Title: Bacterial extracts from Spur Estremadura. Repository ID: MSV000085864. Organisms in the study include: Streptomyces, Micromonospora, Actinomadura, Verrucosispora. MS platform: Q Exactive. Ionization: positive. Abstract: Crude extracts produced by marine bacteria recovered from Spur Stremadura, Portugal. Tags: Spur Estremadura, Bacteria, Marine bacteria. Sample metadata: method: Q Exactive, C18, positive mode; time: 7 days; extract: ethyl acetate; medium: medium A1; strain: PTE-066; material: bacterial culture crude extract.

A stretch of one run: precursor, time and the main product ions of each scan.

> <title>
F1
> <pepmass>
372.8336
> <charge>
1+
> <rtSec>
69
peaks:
- {90.977, 100}
- {98.976, 3}
- {216.995, 3}
- {234.231, 3}
- {305.682, 11}
- {305.717, 10}
- {346.883, 3}
//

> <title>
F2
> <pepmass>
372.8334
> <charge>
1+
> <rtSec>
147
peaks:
- {90.977, 100}
- {91.923, 3}
- {160.145, 3}
- {212.129, 3}
- {222.899, 3}
- {257.891, 3}
- {305.687, 11}
- {305.714, 3}
- {357.425, 3}
- {362.726, 3}
//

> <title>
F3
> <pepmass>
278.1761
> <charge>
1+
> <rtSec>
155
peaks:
- {162.091, 57}
- {163.095, 100}
- {164.098, 100}
- {169.933, 4}
- {176.107, 8}
- {177.110, 17}
- {178.113, 20}
- {183.912, 13}
- {190.113, 6}
- {201.923, 7}
- {203.938, 4}
- {208.883, 4}
- {213.923, 64}
- {219.113, 4}
- {220.116, 41}
- {221.118, 95}
- {226.893, 4}
- {231.933, 12}
- {235.134, 10}
- {236.939, 12}
- {247.134, 4}
- {278.176, 4}
//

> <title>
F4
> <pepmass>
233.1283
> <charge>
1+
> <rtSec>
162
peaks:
- {161.083, 11}
- {176.107, 100}
- {233.128, 12}
//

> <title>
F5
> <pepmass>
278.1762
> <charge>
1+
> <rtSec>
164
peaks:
- {148.071, 2}
- {162.091, 52}
- {163.095, 100}
- {164.097, 98}
- {176.107, 8}
- {177.110, 16}
- {178.113, 20}
- {183.912, 6}
- {189.110, 3}
- {190.113, 6}
- {201.922, 3}
- {213.922, 28}
- {219.113, 4}
- {220.116, 41}
- {221.118, 95}
- {231.933, 6}
- {234.132, 3}
- {235.134, 11}
- {236.938, 5}
- {247.134, 4}
- {278.176, 4}
//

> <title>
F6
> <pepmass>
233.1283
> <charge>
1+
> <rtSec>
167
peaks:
- {161.083, 11}
- {176.107, 100}
- {233.128, 12}
//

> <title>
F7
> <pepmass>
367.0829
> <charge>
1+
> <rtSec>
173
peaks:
- {211.988, 10}
- {226.975, 4}
- {227.982, 13}
- {243.977, 4}
- {255.006, 6}
- {267.006, 6}
- {268.050, 5}
- {282.029, 32}
- {283.002, 14}
- {285.016, 8}
- {285.876, 5}
- {286.024, 7}
- {297.052, 8}
- {298.061, 10}
- {300.040, 7}
- {305.676, 4}
- {312.040, 14}
- {315.885, 6}
- {326.056, 65}
- {343.880, 7}
- {344.066, 100}
- {367.083, 4}
//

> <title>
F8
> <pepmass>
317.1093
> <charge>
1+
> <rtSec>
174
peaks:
- {84.961, 2}
- {90.977, 100}
- {162.091, 11}
- {176.107, 2}
- {208.884, 3}
- {219.112, 12}
- {226.895, 3}
- {248.901, 8}
- {249.121, 10}
- {252.873, 5}
- {266.912, 3}
- {293.897, 2}
//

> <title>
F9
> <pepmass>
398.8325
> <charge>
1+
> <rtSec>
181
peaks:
- {90.977, 100}
- {91.924, 4}
- {101.055, 4}
- {155.173, 4}
- {262.923, 11}
- {271.319, 4}
- {330.846, 7}
//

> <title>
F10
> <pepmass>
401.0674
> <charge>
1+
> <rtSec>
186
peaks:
- {75.893, 5}
- {105.889, 6}
- {240.991, 17}
- {268.986, 10}
- {276.017, 6}
- {286.039, 29}
- {288.019, 14}
- {290.036, 9}
- {304.049, 14}
- {314.034, 94}
- {316.014, 40}
- {318.030, 38}
- {332.045, 33}
- {360.041, 84}
- {378.050, 100}
- {398.698, 6}
//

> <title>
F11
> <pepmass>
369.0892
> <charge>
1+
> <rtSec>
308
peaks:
- {90.977, 100}
- {137.060, 8}
- {151.076, 13}
- {158.964, 25}
- {178.979, 9}
- {188.080, 4}
- {193.122, 11}
- {209.961, 5}
- {222.969, 84}
- {223.042, 17}
- {233.114, 79}
- {239.036, 5}
- {240.979, 22}
- {241.052, 18}
- {266.023, 75}
- {267.031, 31}
- {281.046, 6}
- {284.035, 26}
- {285.042, 25}
- {313.036, 11}
- {328.061, 7}
- {346.071, 8}
//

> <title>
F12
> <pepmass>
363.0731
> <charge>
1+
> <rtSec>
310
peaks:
- {80.948, 4}
- {90.977, 24}
- {137.060, 6}
- {151.075, 6}
- {158.965, 15}
- {193.122, 5}
- {233.115, 100}
- {257.871, 5}
- {275.883, 4}
- {287.221, 3}
- {317.067, 6}
//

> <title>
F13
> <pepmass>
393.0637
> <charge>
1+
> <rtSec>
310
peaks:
- {90.977, 3}
- {105.070, 4}
- {107.086, 5}
- {137.060, 24}
- {145.026, 32}
- {151.075, 37}
- {188.081, 100}
- {189.089, 50}
- {193.122, 59}
- {203.105, 9}
- {216.112, 5}
- {217.083, 39}
- {267.029, 4}
- {308.012, 7}
- {311.059, 6}
- {329.068, 16}
- {352.038, 30}
- {370.049, 8}
- {393.066, 2}
//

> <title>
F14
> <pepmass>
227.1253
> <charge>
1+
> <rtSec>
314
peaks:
- {86.097, 1}
- {90.977, 29}
- {114.956, 1}
- {116.972, 1}
- {117.980, 1}
- {153.091, 1}
- {158.964, 3}
- {161.969, 1}
- {163.002, 1}
- {209.154, 14}
- {227.125, 100}
//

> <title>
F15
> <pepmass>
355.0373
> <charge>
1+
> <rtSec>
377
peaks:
- {161.060, 3}
- {173.060, 7}
- {216.994, 38}
- {229.966, 7}
- {232.989, 31}
- {235.007, 3}
- {244.990, 36}
- {247.001, 8}
- {251.000, 4}
- {260.985, 7}
- {262.999, 21}
- {272.984, 11}
- {276.979, 9}
- {288.028, 9}
- {290.995, 100}
- {304.974, 15}
- {306.948, 3}
- {308.900, 8}
- {309.005, 92}
- {314.011, 89}
- {332.022, 12}
- {355.037, 7}
//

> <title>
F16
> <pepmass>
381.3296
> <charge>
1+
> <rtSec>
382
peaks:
- {113.017, 1}
- {129.048, 13}
- {131.027, 2}
- {145.043, 15}
- {305.760, 1}
- {339.965, 1}
- {347.290, 2}
- {363.319, 7}
- {365.299, 4}
- {381.329, 100}
//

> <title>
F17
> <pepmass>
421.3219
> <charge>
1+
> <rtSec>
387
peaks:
- {85.102, 55}
- {86.105, 27}
- {87.108, 3}
- {127.148, 4}
- {128.152, 2}
- {149.023, 100}
- {150.027, 80}
- {151.028, 40}
- {167.034, 4}
- {168.037, 3}
- {169.039, 3}
- {376.206, 3}
//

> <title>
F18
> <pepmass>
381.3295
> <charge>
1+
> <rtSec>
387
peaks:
- {77.007, 1}
- {88.921, 1}
- {95.016, 1}
- {113.017, 1}
- {129.048, 12}
- {131.027, 3}
- {145.043, 14}
- {151.075, 1}
- {152.082, 1}
- {165.091, 1}
- {194.131, 1}
- {347.289, 2}
- {363.318, 6}
- {365.299, 4}
- {381.330, 100}
//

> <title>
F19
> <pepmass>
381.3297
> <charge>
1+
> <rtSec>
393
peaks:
- {95.016, 1}
- {113.017, 1}
- {129.048, 11}
- {131.027, 2}
- {145.043, 15}
- {147.022, 1}
- {323.159, 1}
- {347.286, 2}
- {363.278, 1}
- {363.319, 8}
- {365.298, 4}
- {381.329, 100}
//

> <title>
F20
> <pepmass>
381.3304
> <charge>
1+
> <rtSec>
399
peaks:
- {84.096, 1}
- {102.024, 1}
- {129.048, 13}
- {131.027, 2}
- {145.043, 15}
- {187.086, 10}
- {188.090, 8}
- {321.119, 2}
- {335.138, 2}
- {336.142, 19}
- {340.359, 2}
- {347.288, 1}
- {363.318, 6}
- {365.297, 2}
- {381.329, 100}
//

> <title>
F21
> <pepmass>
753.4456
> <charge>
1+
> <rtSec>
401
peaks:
- {85.102, 10}
- {118.066, 3}
- {149.023, 22}
- {187.087, 93}
- {307.145, 6}
- {320.116, 4}
- {335.139, 100}
//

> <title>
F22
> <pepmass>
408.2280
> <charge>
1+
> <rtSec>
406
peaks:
- {118.065, 3}
- {187.086, 57}
- {225.061, 2}
- {301.060, 2}
- {307.142, 3}
- {320.114, 10}
- {335.139, 100}
//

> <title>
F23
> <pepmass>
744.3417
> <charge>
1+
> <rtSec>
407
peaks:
- {187.087, 20}
- {217.097, 32}
- {320.115, 3}
- {335.139, 63}
- {350.126, 12}
- {365.150, 100}
//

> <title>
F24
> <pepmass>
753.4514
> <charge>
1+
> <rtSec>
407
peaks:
- {118.065, 2}
- {149.023, 4}
- {187.087, 57}
- {307.143, 2}
- {320.115, 12}
- {335.139, 100}
//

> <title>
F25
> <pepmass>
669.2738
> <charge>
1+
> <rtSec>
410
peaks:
- {118.065, 2}
- {187.087, 66}
- {217.096, 2}
- {305.128, 3}
- {307.144, 3}
- {320.115, 11}
- {335.139, 100}
- {365.149, 2}
//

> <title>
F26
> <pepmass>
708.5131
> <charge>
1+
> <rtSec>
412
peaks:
- {327.079, 12}
- {383.141, 30}
- {439.203, 53}
- {495.266, 100}
- {505.507, 4}
- {540.361, 4}
- {551.329, 51}
- {607.390, 52}
- {663.454, 52}
//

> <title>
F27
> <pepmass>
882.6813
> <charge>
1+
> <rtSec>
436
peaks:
- {85.102, 19}
- {127.113, 2}
- {127.148, 3}
- {141.164, 4}
- {149.023, 100}
- {167.034, 21}
- {293.174, 3}
- {307.192, 4}
- {419.315, 3}
- {458.301, 2}
//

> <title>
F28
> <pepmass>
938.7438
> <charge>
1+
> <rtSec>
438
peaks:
- {85.102, 10}
- {99.117, 3}
- {141.164, 4}
- {149.023, 100}
- {167.034, 28}
- {307.190, 6}
- {447.347, 3}
//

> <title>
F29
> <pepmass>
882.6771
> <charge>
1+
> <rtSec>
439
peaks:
- {85.102, 18}
- {127.148, 3}
- {149.023, 100}
- {167.034, 22}
- {275.162, 2}
- {307.190, 3}
//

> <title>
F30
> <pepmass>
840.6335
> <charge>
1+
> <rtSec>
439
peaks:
- {85.102, 10}
- {141.164, 3}
- {149.023, 100}
- {167.034, 25}
- {205.086, 3}
- {307.190, 5}
- {349.237, 3}
- {447.343, 4}
//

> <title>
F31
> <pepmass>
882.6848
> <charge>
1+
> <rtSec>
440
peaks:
- {85.102, 19}
- {127.148, 2}
- {149.023, 100}
- {167.034, 19}
- {275.165, 2}
- {307.191, 3}
//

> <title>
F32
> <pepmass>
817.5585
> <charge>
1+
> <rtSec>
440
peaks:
- {171.005, 3}
- {189.016, 4}
- {329.172, 13}
- {371.219, 52}
- {469.329, 100}
//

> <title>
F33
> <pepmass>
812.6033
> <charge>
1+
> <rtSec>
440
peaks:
- {85.102, 11}
- {141.164, 2}
- {149.023, 100}
- {167.034, 18}
- {205.086, 4}
- {307.190, 3}
//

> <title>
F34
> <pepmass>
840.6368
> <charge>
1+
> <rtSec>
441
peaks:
- {85.102, 11}
- {141.163, 4}
- {149.023, 100}
- {167.034, 24}
- {205.086, 4}
- {307.189, 4}
- {349.237, 3}
- {447.347, 3}
//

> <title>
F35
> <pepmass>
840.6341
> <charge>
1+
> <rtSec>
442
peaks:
- {85.102, 11}
- {99.118, 2}
- {141.165, 3}
- {149.023, 100}
- {167.034, 19}
- {205.086, 4}
- {307.191, 6}
- {349.236, 3}
//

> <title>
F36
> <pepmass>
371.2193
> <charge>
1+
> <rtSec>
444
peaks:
- {114.110, 5}
- {174.962, 6}
- {184.889, 6}
- {290.762, 5}
- {294.053, 14}
- {305.001, 6}
- {330.763, 5}
- {351.091, 6}
- {371.219, 100}
//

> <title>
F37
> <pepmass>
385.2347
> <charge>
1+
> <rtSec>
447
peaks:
- {80.948, 17}
- {83.086, 5}
- {95.925, 4}
- {102.129, 4}
- {153.929, 5}
- {193.037, 5}
- {304.308, 7}
- {307.019, 4}
- {322.318, 8}
- {339.346, 25}
- {385.235, 100}
//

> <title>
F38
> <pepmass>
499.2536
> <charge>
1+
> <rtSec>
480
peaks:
- {80.948, 91}
- {82.945, 11}
- {90.977, 15}
- {91.925, 5}
- {121.908, 4}
- {154.140, 4}
- {158.964, 15}
- {226.952, 22}
- {236.912, 4}
- {398.111, 4}
- {439.283, 7}
- {441.296, 100}
//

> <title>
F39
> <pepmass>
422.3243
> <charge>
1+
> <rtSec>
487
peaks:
- {85.102, 100}
- {86.105, 60}
- {87.108, 9}
- {127.148, 3}
- {128.151, 5}
- {149.023, 91}
- {150.027, 100}
- {151.028, 94}
- {152.031, 33}
- {167.034, 5}
- {168.037, 8}
- {169.039, 11}
- {170.042, 3}
//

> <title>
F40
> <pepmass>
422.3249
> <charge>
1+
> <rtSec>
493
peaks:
- {85.102, 81}
- {86.105, 49}
- {87.108, 10}
- {127.148, 4}
- {128.152, 4}
- {149.023, 81}
- {150.027, 100}
- {151.028, 89}
- {152.031, 30}
- {167.034, 4}
- {168.037, 5}
- {169.039, 7}
- {170.042, 2}
//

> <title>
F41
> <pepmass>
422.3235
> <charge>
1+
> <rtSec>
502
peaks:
- {85.102, 52}
- {86.105, 31}
- {87.108, 6}
- {127.148, 3}
- {128.151, 4}
- {149.023, 84}
- {150.027, 100}
- {151.028, 92}
- {152.031, 33}
- {168.037, 2}
- {169.039, 3}
//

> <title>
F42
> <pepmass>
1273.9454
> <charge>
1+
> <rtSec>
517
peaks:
- {85.102, 10}
- {127.148, 3}
- {149.023, 100}
- {150.027, 10}
- {275.164, 5}
- {293.174, 2}
- {419.315, 5}
- {420.319, 3}
//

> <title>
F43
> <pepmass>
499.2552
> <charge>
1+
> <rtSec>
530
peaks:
- {80.948, 100}
- {90.977, 9}
- {108.894, 4}
- {158.964, 9}
- {173.166, 4}
- {222.780, 4}
- {226.952, 12}
- {251.094, 4}
- {281.245, 4}
- {441.298, 68}
//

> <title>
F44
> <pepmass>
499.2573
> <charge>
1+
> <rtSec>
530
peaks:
- {80.948, 100}
- {90.977, 18}
- {100.012, 5}
- {132.013, 5}
- {158.964, 20}
- {226.951, 18}
- {233.021, 5}
- {441.297, 75}
//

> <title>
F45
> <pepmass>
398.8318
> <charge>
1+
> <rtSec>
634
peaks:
- {90.977, 100}
- {187.965, 3}
- {194.936, 3}
- {218.018, 3}
- {330.840, 5}
//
